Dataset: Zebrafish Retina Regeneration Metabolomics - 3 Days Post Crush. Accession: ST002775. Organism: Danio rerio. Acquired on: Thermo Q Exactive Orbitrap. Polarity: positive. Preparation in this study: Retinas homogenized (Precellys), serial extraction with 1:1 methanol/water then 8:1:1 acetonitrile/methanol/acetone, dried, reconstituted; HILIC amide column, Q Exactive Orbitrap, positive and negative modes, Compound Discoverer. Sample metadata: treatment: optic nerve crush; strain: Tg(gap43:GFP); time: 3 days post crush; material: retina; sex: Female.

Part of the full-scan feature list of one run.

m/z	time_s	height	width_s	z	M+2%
118.086	345	1.5e9	4	1	1
140.068	345	4.0e8	6	1	-
141.071	345	1.9e7	6	1	-
119.084	345	5.8e6	7	1	-
287.065	345	3.5e6	6	1	-
160.133	346	2.2e7	3	-	-
116.071	346	1.6e7	4	-	-
140.068	347	3.7e8	7	1	-
226.951	347	2.1e7	7	1	1
237.973	347	1.2e7	9	1	5
373.948	347	4.7e6	7	1	6
126.022	348	1.3e8	5	-	-
169.986	348	8.3e7	10	1	4
104.071	348	5.0e7	3	-	-
305.960	348	2.3e7	9	1	5
90.977	348	1.4e7	6	1	-
384.970	348	1.1e7	9	1	10
316.982	348	9.8e6	10	1	9
158.964	348	9.1e6	6	-	-
452.957	348	6.0e6	9	1	9
599.953	348	3.4e6	10	1	12
148.004	349	4.3e7	10	1	5
148.034	349	1.4e7	7	-	-
160.133	350	2.2e8	3	1	-
104.071	350	9.5e7	7	1	-
203.139	350	1.1e7	6	1	-
126.022	351	1.4e8	3	1	4
116.071	351	3.2e7	7	1	-
87.045	351	2.1e7	7	1	-
161.136	351	1.9e7	6	1	-
86.061	351	1.5e7	7	1	-
463.979	351	4.8e6	9	-	-
531.966	351	4.6e6	10	-	-
105.074	351	4.1e6	7	1	-
295.031	351	3.9e6	7	-	-
204.123	352	5.2e8	8	1	1
205.126	352	5.0e7	8	1	1
226.105	352	1.1e7	8	1	-
122.081	352	5.3e6	7	-	-
217.107	352	4.0e6	6	-	-
363.018	352	3.4e6	7	-	-
160.133	353	2.2e8	4	1	-
158.964	353	4.1e6	5	-	-
118.087	354	1.6e8	3	-	-
138.103	354	7.0e6	3	-	-
124.087	354	3.6e6	9	-	-
217.107	356	5.6e6	7	-	-
144.063	356	4.5e6	5	-	-
248.149	357	1.9e7	5	1	1
228.098	363	1.6e7	5	1	1
114.092	363	7.1e6	5	-	-
130.086	363	3.6e6	5	1	-
138.102	364	5.3e7	14	1	-
217.107	364	5.8e6	10	-	-
139.106	364	3.8e6	13	1	-
132.076	368	4.9e7	4	1	-
146.117	368	2.1e7	4	-	-
276.144	368	3.4e6	5	1	-
136.048	369	1.3e7	3	-	-
114.092	369	9.0e6	19	-	-
170.032	369	6.9e6	5	-	-
342.131	369	6.7e6	14	1	-
157.097	369	3.4e6	4	-	-
146.117	370	3.1e8	6	1	-
147.121	370	2.2e7	7	1	-
114.066	370	5.5e6	4	1	-
132.077	371	3.1e9	4	1	-
263.146	372	1.6e8	6	1	1
133.080	372	1.2e8	6	1	1
90.055	372	4.1e7	6	1	-
133.074	372	3.0e7	6	1	-
525.285	372	1.1e7	4	1	-
114.066	372	9.9e6	4	1	-
394.215	372	3.8e6	4	1	-
264.143	372	3.7e6	6	1	-
132.077	373	2.6e9	4	1	-
154.059	374	4.0e7	8	1	-
285.128	374	2.2e7	7	1	-
136.048	374	1.2e7	6	-	-
416.197	374	5.8e6	7	-	-
236.149	374	4.5e6	5	1	-
139.098	376	1.5e7	7	1	-
156.077	378	1.1e7	3	1	-
152.082	378	7.5e6	3	1	-
217.107	378	5.8e6	14	-	-
198.087	379	9.0e8	5	1	1
199.091	379	7.9e7	5	1	1
180.077	379	1.2e7	5	1	-
220.069	380	4.0e7	5	1	1
245.113	380	1.6e7	4	1	1
417.149	380	5.7e6	5	1	-
236.043	380	4.7e6	6	1	-
126.103	381	1.1e7	14	1	-
215.139	381	4.0e6	6	1	-
162.112	382	3.6e7	4	-	-
141.066	382	4.6e6	6	1	-
120.066	384	1.5e7	5	-	-
162.112	385	5.6e8	3	1	1
289.139	385	1.8e7	5	1	-
175.108	386	1.3e7	6	1	-
247.058	386	5.0e6	4	-	-
269.039	386	3.9e6	4	-	-
163.116	387	4.4e7	9	1	1
212.103	387	2.6e7	6	1	-
120.066	387	2.1e7	5	1	-
76.040	387	4.3e6	5	-	-
162.116	387	4.1e6	8	-	-
184.073	387	4.1e6	7	-	-
156.964	387	3.8e6	7	-	-
102.055	387	3.4e6	7	1	-
122.097	387	3.3e6	37	-	-
189.123	388	1.5e7	4	1	-
114.092	388	7.7e6	9	-	-
176.092	389	4.3e7	4	1	-
161.092	389	4.1e6	4	1	-
365.105	390	3.8e7	4	1	2
146.117	390	1.2e7	7	1	-
199.144	390	8.4e6	10	1	-
162.076	390	7.5e6	4	1	-
707.221	390	5.7e6	4	-	-
127.123	390	5.6e6	10	1	-
360.150	390	5.3e6	5	-	-
181.133	390	4.6e6	10	1	-
418.155	390	3.8e6	4	1	-
122.097	391	3.4e6	52	-	-
213.100	392	9.0e6	4	1	-
262.128	392	4.6e6	7	1	-
212.103	393	8.4e8	6	1	1
234.085	393	4.7e6	4	1	-
147.076	394	8.2e7	3	-	-
130.050	394	4.9e7	3	-	-
213.100	394	8.9e6	7	1	-
191.102	394	4.6e6	7	-	-
130.050	395	1.2e8	5	-	-
175.108	396	5.4e6	5	1	-
360.150	396	4.9e6	5	1	-
130.050	397	2.4e8	4	1	1
169.058	397	4.3e7	5	-	-
365.105	397	2.6e7	5	1	2
707.221	397	6.1e6	5	1	8
147.076	398	3.9e8	8	1	1
148.080	398	2.2e7	8	1	1
84.045	398	7.3e6	9	1	-
385.128	398	3.5e6	9	1	4
511.174	398	3.4e6	7	1	-
109.060	399	1.7e7	9	-	-
229.155	399	8.1e6	5	1	-
264.119	399	5.7e6	5	1	-
101.071	399	5.7e6	6	1	-
106.050	399	3.4e6	9	1	10
130.050	401	2.2e8	5	1	1
144.102	401	8.5e6	6	1	-
217.107	401	5.5e6	13	-	-
191.040	402	5.1e6	9	1	-
151.048	403	1.2e7	6	1	-
152.032	403	1.0e7	7	1	-
185.032	403	5.1e6	8	1	7
170.062	403	4.6e6	8	1	-
155.081	404	4.6e6	3	1	-
203.052	404	3.4e6	4	-	-
148.060	406	9.5e6	4	-	-
114.092	407	7.8e6	19	-	-
102.055	407	5.4e6	3	1	-
192.024	408	3.9e6	5	-	-
358.126	408	3.3e6	7	1	-
148.060	409	3.5e8	6	1	1
159.076	409	4.1e7	3	1	1
198.085	409	2.2e7	5	1	1
102.055	409	1.8e7	5	1	-
170.042	409	1.4e7	5	1	-
84.045	409	1.1e7	5	1	-
188.035	409	5.6e6	7	1	4
155.043	409	4.4e6	9	1	-
214.059	409	3.4e6	6	1	7
148.060	410	3.0e8	7	1	1
176.103	410	6.6e7	7	1	1
171.070	410	6.0e6	10	-	-
133.061	410	4.7e6	18	1	-
166.053	411	3.2e7	8	1	4
185.165	411	3.2e7	8	1	1
238.045	411	1.7e7	5	1	-
216.063	412	2.3e7	5	1	-
184.073	412	1.1e7	29	1	1
241.154	412	5.1e6	7	1	-
153.102	413	3.4e6	6	1	-
114.092	414	7.9e6	6	-	-
217.107	414	5.6e6	8	-	-
202.064	415	1.3e7	10	1	5
264.119	415	7.9e6	4	1	-
198.089	416	2.8e7	5	1	1
226.118	416	9.6e6	6	1	-
370.052	416	3.6e6	7	1	-
348.070	418	2.8e7	16	1	1
365.139	420	1.3e7	6	1	5
132.077	420	8.6e6	5	-	-
290.134	421	1.1e7	7	1	1
114.092	421	7.8e6	15	-	-
231.170	421	3.6e6	7	1	-
308.091	423	5.2e6	8	1	5
258.110	428	4.3e6	6	1	-
